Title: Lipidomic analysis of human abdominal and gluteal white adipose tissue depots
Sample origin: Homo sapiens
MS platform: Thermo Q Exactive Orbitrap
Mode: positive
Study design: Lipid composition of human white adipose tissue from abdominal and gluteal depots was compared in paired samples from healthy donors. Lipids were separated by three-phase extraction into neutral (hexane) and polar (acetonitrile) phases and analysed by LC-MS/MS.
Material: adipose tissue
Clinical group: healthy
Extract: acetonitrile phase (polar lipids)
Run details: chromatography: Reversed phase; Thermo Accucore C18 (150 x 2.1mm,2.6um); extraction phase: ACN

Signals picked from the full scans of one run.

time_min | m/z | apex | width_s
10.50 | 818.5667 | 1.8e5 | 49
10.50 | 328.0818 | 1.3e5 | 190
10.50 | 375.3222 | 1.0e5 | 27
10.50 | 268.2121 | 1.0e5 | 59
10.50 | 408.2302 | 9.2e4 | 24
10.50 | 866.7798 | 9.2e4 | 24
10.55 | 473.3996 | 4.6e5 | 16
10.55 | 736.5293 | 2.7e5 | 11
10.55 | 834.2200 | 2.2e5 | 24
10.55 | 511.3559 | 1.4e5 | 11
10.55 | 437.8755 | 1.3e5 | 32
10.55 | 324.2169 | 1.1e5 | 32
10.55 | 823.6031 | 1.0e5 | 27
10.55 | 422.3267 | 1.0e5 | 24
10.55 | 270.9778 | 1.0e5 | 38
10.55 | 294.2407 | 9.9e4 | 35
10.55 | 302.1447 | 9.6e4 | 27
10.55 | 314.1473 | 9.5e4 | 384
10.55 | 424.8973 | 9.5e4 | 35
10.55 | 353.2686 | 9.4e4 | 43
10.55 | 290.8668 | 8.7e4 | 30
10.55 | 702.8660 | 8.1e4 | 22
10.59 | 739.5742 | 2.1e5 | 14
10.59 | 546.4873 | 1.8e5 | 11
10.59 | 436.8712 | 1.3e5 | 30
10.59 | 556.8609 | 1.2e5 | 59
10.59 | 531.4417 | 1.0e5 | 24
10.59 | 272.9447 | 1.0e5 | 30
10.59 | 336.1290 | 8.9e4 | 24
10.59 | 624.8485 | 8.5e4 | 13
10.59 | 311.9294 | 7.7e4 | 27
10.59 | 949.7119 | 6.3e4 | 22
10.63 | 820.6217 | 3.4e5 | 21
10.63 | 533.4555 | 2.3e5 | 19
10.63 | 528.4993 | 1.1e5 | 27
10.63 | 642.5320 | 8.4e4 | 22
10.68 | 858.5597 | 1.8e5 | 19
10.68 | 862.4910 | 1.4e5 | 19
10.68 | 252.1889 | 1.2e5 | 65
10.68 | 932.7175 | 8.9e4 | 21
10.73 | 794.5100 | 4.7e5 | 19
10.73 | 593.4190 | 4.2e5 | 22
10.73 | 600.5209 | 3.9e5 | 32
10.73 | 561.4499 | 2.6e5 | 11
10.73 | 904.4667 | 2.4e5 | 11
10.73 | 900.5325 | 2.1e5 | 16
10.73 | 762.5453 | 2.0e5 | 11
10.73 | 768.6632 | 1.9e5 | 21
10.73 | 576.4968 | 1.2e5 | 13
10.73 | 654.5670 | 9.5e4 | 16
10.73 | 263.2373 | 8.5e4 | 22
10.77 | 668.6198 | 5.2e5 | 13
10.77 | 742.6301 | 4.5e5 | 16
10.77 | 856.5053 | 4.3e5 | 16
10.77 | 776.5589 | 4.0e5 | 21
10.77 | 708.5765 | 4.0e5 | 11
10.77 | 753.4244 | 3.7e5 | 11
10.77 | 836.4806 | 3.7e5 | 13
10.77 | 685.4959 | 3.4e5 | 16
10.77 | 777.5630 | 3.3e5 | 16
10.77 | 605.5510 | 2.6e5 | 24
10.77 | 563.4680 | 1.8e5 | 13
10.77 | 383.3161 | 1.6e5 | 11
10.77 | 583.5114 | 1.6e5 | 16
10.77 | 638.6099 | 1.3e5 | 16
10.77 | 511.4730 | 1.3e5 | 38
10.77 | 571.9308 | 1.2e5 | 19
10.77 | 897.6776 | 1.1e5 | 46
10.77 | 319.2846 | 1.1e5 | 16
10.77 | 944.7553 | 1.0e5 | 24
10.77 | 526.3616 | 1.0e5 | 54
10.77 | 682.5993 | 8.3e4 | 49
10.81 | 731.4929 | 5.3e5 | 13
10.81 | 1075.7115 | 2.5e5 | 11
10.81 | 802.5156 | 2.2e5 | 11
10.81 | 924.4951 | 2.0e5 | 13
10.81 | 937.6750 | 1.2e5 | 49
10.81 | 813.6117 | 1.0e5 | 27
10.81 | 299.2220 | 9.9e4 | 19
10.81 | 806.6062 | 9.0e4 | 24
10.86 | 856.5842 | 2.9e5 | 16
10.86 | 355.0699 | 1.8e5 | 16
10.86 | 281.2481 | 1.6e5 | 1643
10.86 | 918.7400 | 1.4e5 | 57
10.86 | 461.3284 | 1.2e5 | 366
10.90 | 547.4729 | 2.3e5 | 13
10.90 | 437.8759 | 1.1e5 | 14
10.90 | 424.8975 | 9.5e4 | 11
10.95 | 921.6790 | 1.7e5 | 67
10.95 | 515.8923 | 1.1e5 | 70
10.95 | 425.1353 | 1.1e5 | 51
10.99 | 770.5102 | 4.8e5 | 11
10.99 | 587.4658 | 3.7e5 | 14
10.99 | 582.5105 | 2.3e5 | 21
10.99 | 608.5256 | 2.2e5 | 19
10.99 | 613.4814 | 2.2e5 | 11
10.99 | 916.7248 | 2.0e5 | 32
10.99 | 615.4576 | 1.3e5 | 280
10.99 | 377.3265 | 8.5e4 | 38
11.04 | 812.4787 | 4.6e5 | 14
